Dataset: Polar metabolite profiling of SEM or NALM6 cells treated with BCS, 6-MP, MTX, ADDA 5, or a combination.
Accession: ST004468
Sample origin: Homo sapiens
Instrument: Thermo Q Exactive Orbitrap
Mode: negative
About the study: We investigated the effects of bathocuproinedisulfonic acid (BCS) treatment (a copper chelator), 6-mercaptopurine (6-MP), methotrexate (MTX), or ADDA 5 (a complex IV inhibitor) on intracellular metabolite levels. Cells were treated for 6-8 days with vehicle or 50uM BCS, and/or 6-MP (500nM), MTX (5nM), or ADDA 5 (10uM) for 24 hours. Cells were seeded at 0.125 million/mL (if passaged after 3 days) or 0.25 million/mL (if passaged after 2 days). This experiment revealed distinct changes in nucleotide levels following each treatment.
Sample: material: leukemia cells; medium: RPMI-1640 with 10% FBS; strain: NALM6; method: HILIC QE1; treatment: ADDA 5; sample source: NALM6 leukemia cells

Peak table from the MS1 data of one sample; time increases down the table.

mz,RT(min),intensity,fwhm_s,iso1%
113.025,9.97,7.2e5,13,-
164.057,9.97,7.0e5,11,-
137.036,9.97,6.2e5,11,-
118.999,9.97,4.8e5,7,-
154.948,9.97,4.5e5,7,-
182.010,10.00,6.0e6,13,9
306.986,10.00,5.9e6,3,11
170.994,10.00,5.0e6,8,-
138.020,10.00,4.9e6,13,6
407.028,10.00,4.5e6,3,13
106.996,10.00,4.0e6,11,-
302.052,10.00,3.9e6,4,13
213.982,10.00,3.6e6,15,8
257.982,10.00,3.2e6,4,-
169.992,10.00,3.1e6,13,-
392.017,10.00,3.1e6,6,-
123.999,10.00,2.5e6,13,7
192.052,10.00,2.2e6,8,-
379.966,10.00,2.1e6,4,15
335.017,10.00,2.1e6,4,17
335.976,10.00,2.0e6,4,12
126.020,10.00,1.7e6,13,-
465.089,10.00,1.6e6,4,-
381.982,10.00,1.6e6,4,13
136.040,10.00,1.4e6,13,-
88.004,10.00,1.4e6,16,-
321.047,10.00,1.3e6,4,-
391.034,10.00,1.2e6,4,-
365.037,10.00,1.1e6,4,16
406.032,10.00,1.1e6,6,-
255.233,10.00,1.0e6,3,26
366.971,10.00,9.5e5,6,17
277.057,10.00,7.7e5,4,-
198.004,10.00,7.6e5,11,-
140.035,10.00,7.6e5,11,-
152.989,10.00,7.5e5,13,-
321.028,10.00,7.3e5,4,-
266.982,10.00,7.2e5,4,-
228.997,10.00,7.2e5,4,-
424.043,10.00,7.1e5,4,-
123.009,10.00,7.1e5,11,-
259.985,10.00,7.0e5,4,-
170.010,10.00,6.9e5,11,-
138.986,10.00,6.8e5,11,-
167.005,10.00,6.5e5,7,-
197.003,10.00,6.5e5,13,-
110.991,10.00,6.4e5,11,-
168.013,10.00,6.3e5,15,-
383.048,10.00,5.9e5,4,-
364.992,10.00,5.9e5,10,-
435.079,10.00,5.9e5,4,4
229.977,10.00,5.9e5,3,-
293.177,10.00,5.9e5,3,-
153.031,10.00,5.6e5,15,-
142.015,10.00,5.6e5,11,-
116.035,10.00,5.5e5,15,-
168.984,10.00,5.2e5,11,-
185.987,10.00,5.1e5,13,-
152.035,10.00,4.9e5,15,-
154.981,10.00,4.8e5,10,-
127.999,10.00,4.8e5,7,-
283.265,10.00,4.6e5,3,-
350.976,10.00,4.4e5,9,-
236.042,10.00,4.4e5,4,-
323.062,10.00,4.4e5,4,-
389.018,10.00,4.3e5,4,-
436.977,10.00,4.1e5,4,-
350.073,10.00,4.1e5,4,-
212.075,10.00,4.1e5,13,-
409.100,10.00,4.0e5,11,-
276.988,10.00,4.0e5,4,-
76.988,10.05,1.1e6,5,-
185.009,10.11,5.2e5,8,-
578.960,10.16,6.1e6,4,-
437.019,10.16,5.5e6,4,17
306.986,10.16,4.6e6,3,13
351.038,10.16,4.0e6,4,15
407.028,10.16,3.9e6,4,21
456.994,10.16,3.3e6,4,15
379.033,10.16,3.2e6,4,16
115.004,10.16,2.8e6,7,-
257.982,10.16,2.5e6,3,-
307.048,10.16,2.3e6,4,9
123.999,10.16,2.2e6,7,-
279.053,10.16,2.1e6,4,11
117.019,10.16,2.0e6,7,-
228.997,10.16,2.0e6,4,8
157.012,10.16,1.9e6,5,-
335.017,10.16,1.8e6,3,16
426.955,10.16,1.6e6,4,-
349.023,10.16,1.3e6,3,-
103.004,10.16,1.3e6,16,-
458.041,10.16,1.3e6,4,23
164.057,10.16,1.1e6,7,-
381.982,10.16,1.1e6,4,-
302.052,10.16,1.0e6,5,-
255.233,10.16,1.0e6,3,-
406.032,10.16,9.9e5,4,-
350.042,10.16,9.7e5,4,-
534.972,10.16,9.0e5,4,23
